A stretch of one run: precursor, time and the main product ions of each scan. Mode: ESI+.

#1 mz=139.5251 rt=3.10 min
m/e,rel_int
62.9286,100
64.9269,42
65.0384,15
67.0531,18
71.0485,9
77.0382,29
79.0541,18
81.0690,17
87.0434,9
89.0587,14
90.9756,10
91.0532,22
105.0692,11
123.0792,12

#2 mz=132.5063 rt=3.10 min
m/e,rel_int
62.9231,100
64.9211,46
67.0477,22
71.0430,11
72.9295,11
73.0211,11
77.0311,34
79.0466,26
81.0622,15
87.0359,13
89.0517,15
90.9679,12
91.0462,19
105.0604,11

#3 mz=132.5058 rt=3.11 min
m/e,rel_int
62.9228,100
64.9209,39
65.0323,10
67.0473,16
69.0634,9
73.0211,10
77.0310,36
79.0461,12
81.0616,11
87.0351,8
89.0508,9
91.0456,17
93.0609,11
105.0583,8

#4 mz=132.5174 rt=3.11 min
m/e,rel_int
62.9287,100
64.9267,45
65.0386,10
67.0539,14
73.0275,9
77.0381,33
79.0542,24
81.0690,14
87.0431,14
89.0594,13
90.9755,9
91.0535,21
93.0681,8
95.0852,14

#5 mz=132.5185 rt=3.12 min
m/e,rel_int
62.9287,100
64.9270,41
65.0380,13
67.0545,17
69.0698,14
71.0474,9
77.0379,31
79.0534,17
81.0688,19
89.0592,19
90.9762,10
91.0538,21
95.0842,10
105.0696,12

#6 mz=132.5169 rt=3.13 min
m/e,rel_int
62.9286,100
64.9267,35
65.0379,11
67.0540,12
71.0494,11
77.0385,25
79.0536,16
81.0693,13
84.0812,7
87.0433,8
89.0594,12
90.9757,9
91.0533,16
123.0797,11

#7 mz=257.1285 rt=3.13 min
m/e,rel_int
62.9283,100
64.9269,50
65.0379,11
67.0539,22
69.0694,12
71.0481,15
77.0382,33
79.0534,27
81.0693,19
87.0435,12
90.9763,10
91.0529,37
93.0693,12
102.0904,11

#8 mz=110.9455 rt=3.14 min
m/e,rel_int
62.9285,100
64.9265,48
65.0373,9
67.0538,23
69.0695,14
73.0279,11
77.0384,35
79.0536,19
81.0693,19
89.0587,11
90.9743,9
91.0540,20
93.0692,15
107.0848,9

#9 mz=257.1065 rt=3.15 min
m/e,rel_int
62.9227,100
64.9209,34
65.0323,12
67.0480,18
73.0205,11
77.0308,30
79.0463,15
81.0622,15
89.0511,12
91.0455,30
93.0612,11
107.0749,9
123.0688,10
123.1046,9

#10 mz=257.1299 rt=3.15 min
m/e,rel_int
62.9285,100
64.9266,46
65.0380,12
67.0534,18
77.0381,40
79.0535,17
81.0682,18
87.0446,12
89.0592,16
90.9762,14
91.0538,29
93.0692,16
105.0687,11
123.0794,13

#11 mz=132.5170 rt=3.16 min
m/e,rel_int
62.9285,100
64.9266,43
65.0383,17
67.0540,18
69.0700,10
71.0491,10
73.0275,10
77.0377,32
79.0534,16
81.0689,16
90.9761,16
91.0537,22
93.0695,13
123.0794,11

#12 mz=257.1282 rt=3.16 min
m/e,rel_int
62.9285,100
64.9270,40
65.0381,12
67.0533,24
71.0489,12
77.0381,36
79.0538,20
81.0692,13
87.0430,13
89.0594,16
91.0540,18
93.0696,13
95.0847,11
123.0794,12

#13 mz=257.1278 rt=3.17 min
m/e,rel_int
62.9284,100
64.9266,35
65.0377,11
67.0538,13
71.0485,8
77.0383,34
79.0541,18
81.0695,10
87.0434,12
89.0593,16
90.9764,9
91.0536,22
95.0850,10
123.0797,10

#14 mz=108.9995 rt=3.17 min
m/e,rel_int
62.9284,100
64.9267,36
65.0382,9
67.0536,17
69.0692,8
71.0486,11
77.0377,27
79.0537,18
81.0688,13
87.0446,7
89.0593,13
90.9759,8
91.0538,20
93.0696,8

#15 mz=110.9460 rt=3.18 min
m/e,rel_int
62.9285,100
64.9267,42
65.0386,12
67.0536,15
71.0481,11
72.9366,11
77.0382,34
79.0538,21
81.0695,16
84.0803,12
89.0591,13
90.9768,13
91.0539,23
93.0688,11

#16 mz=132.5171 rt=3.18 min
m/e,rel_int
62.9286,100
64.9268,56
67.0532,15
71.0489,13
77.0382,35
79.0538,20
81.0688,17
87.0440,12
89.0580,15
90.9756,11
91.0527,18
95.0851,13
105.0698,13
123.1164,11

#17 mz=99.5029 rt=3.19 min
m/e,rel_int
62.9284,100
64.9270,38
65.0381,15
67.0536,23
69.0693,10
71.0485,12
77.0383,26
79.0536,19
81.0694,19
87.0427,10
89.0587,15
91.0538,20
93.0681,9
95.0852,9

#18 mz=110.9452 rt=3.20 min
m/e,rel_int
62.9285,100
64.9267,45
65.0379,11
67.0537,14
71.0487,9
77.0384,30
79.0538,16
81.0687,16
87.0436,10
89.0586,15
91.0541,19
95.0842,9
105.0691,13
107.0839,10

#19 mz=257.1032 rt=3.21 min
m/e,rel_int
62.9225,100
64.9201,37
65.0321,8
67.0471,20
69.0619,8
71.0413,10
77.0309,25
79.0455,17
81.0612,13
89.0503,8
91.0448,25
93.0605,9
95.0756,9
123.0679,10

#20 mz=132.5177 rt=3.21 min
m/e,rel_int
62.9287,100
64.9266,49
65.0383,15
67.0536,25
73.0266,12
77.0384,34
79.0541,17
81.0691,19
84.0799,12
87.0437,16
89.0591,18
91.0534,22
95.0846,12
123.0798,13

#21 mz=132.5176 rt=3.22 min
m/e,rel_int
62.9287,100
64.9265,46
65.0384,13
67.0534,25
73.0276,10
77.0380,33
79.0534,16
81.0689,14
87.0434,11
89.0593,14
90.9757,11
91.0536,23
93.0700,10
107.0838,14

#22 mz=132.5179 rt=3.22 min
m/e,rel_int
62.9286,100
64.9265,45
65.0379,19
67.0534,18
71.0485,14
77.0384,35
79.0533,19
81.0686,16
89.0593,22
90.9763,12
91.0540,18
93.0692,19
107.0842,12
123.0811,12

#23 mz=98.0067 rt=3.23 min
m/e,rel_int
62.9284,100
64.9272,41
65.0379,11
67.0536,15
69.0699,13
70.0645,10
71.0488,8
77.0388,37
79.0538,20
81.0694,22
87.0437,14
89.0596,23
91.0536,21
95.0853,10

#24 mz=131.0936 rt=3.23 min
m/e,rel_int
62.9285,100
64.9266,50
65.0382,14
67.0540,20
70.0651,11
77.0385,37
79.0540,21
81.0698,18
89.0590,14
90.9761,13
91.0539,20
93.0696,14
95.0848,12
123.0796,11

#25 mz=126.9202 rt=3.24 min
m/e,rel_int
62.9284,100
64.9269,43
65.0380,13
67.0537,20
69.0704,11
70.0654,11
71.0494,15
73.0283,17
77.0380,33
79.0545,17
81.0697,19
89.0587,13
91.0533,24
105.0694,10

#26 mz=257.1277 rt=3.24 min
m/e,rel_int
62.9285,100
64.9267,40
65.0383,12
67.0535,24
69.0693,12
71.0489,12
77.0380,31
79.0537,18
81.0697,18
87.0435,12
89.0594,18
90.9766,10
91.0537,18
95.0851,11

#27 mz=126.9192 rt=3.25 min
m/e,rel_int
62.9285,100
64.9270,39
65.0380,13
67.0538,17
70.0647,13
77.0382,29
79.0534,15
81.0689,19
87.0446,12
89.0591,19
91.0531,17
95.0850,11
102.0903,9
123.0784,9

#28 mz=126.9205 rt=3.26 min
m/e,rel_int
62.9286,100
64.9266,43
65.0378,15
67.0536,17
70.0650,9
73.0287,11
77.0376,26
79.0541,18
81.0698,13
87.0432,13
89.0588,18
91.0531,19
97.0649,10
123.0798,10

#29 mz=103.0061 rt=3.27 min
m/e,rel_int
62.9287,100
64.9269,35
65.0382,12
67.0538,16
69.0328,8
69.0702,11
71.0488,10
77.0379,30
79.0538,21
81.0689,16
87.0431,11
89.0596,20
91.0535,17
93.0688,9

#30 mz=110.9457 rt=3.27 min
m/e,rel_int
62.9286,100
64.9266,37
65.0388,10
67.0538,20
69.0694,10
70.0642,10
73.0281,10
77.0384,29
79.0532,16
81.0690,14
89.0585,20
91.0536,19
95.0847,13
105.0688,12

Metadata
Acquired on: 6540 Q-TOF LC/MS
Preparation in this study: Purified toxin standards analysed by reverse-phase LC-MS/MS on an Agilent 6540 Q-TOF.
Run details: material: azaspiracid AZA-6; run type: standard
Data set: MetaboLights MTBLS599 - GNPS Marine toxins spectral database for dereplication purpose
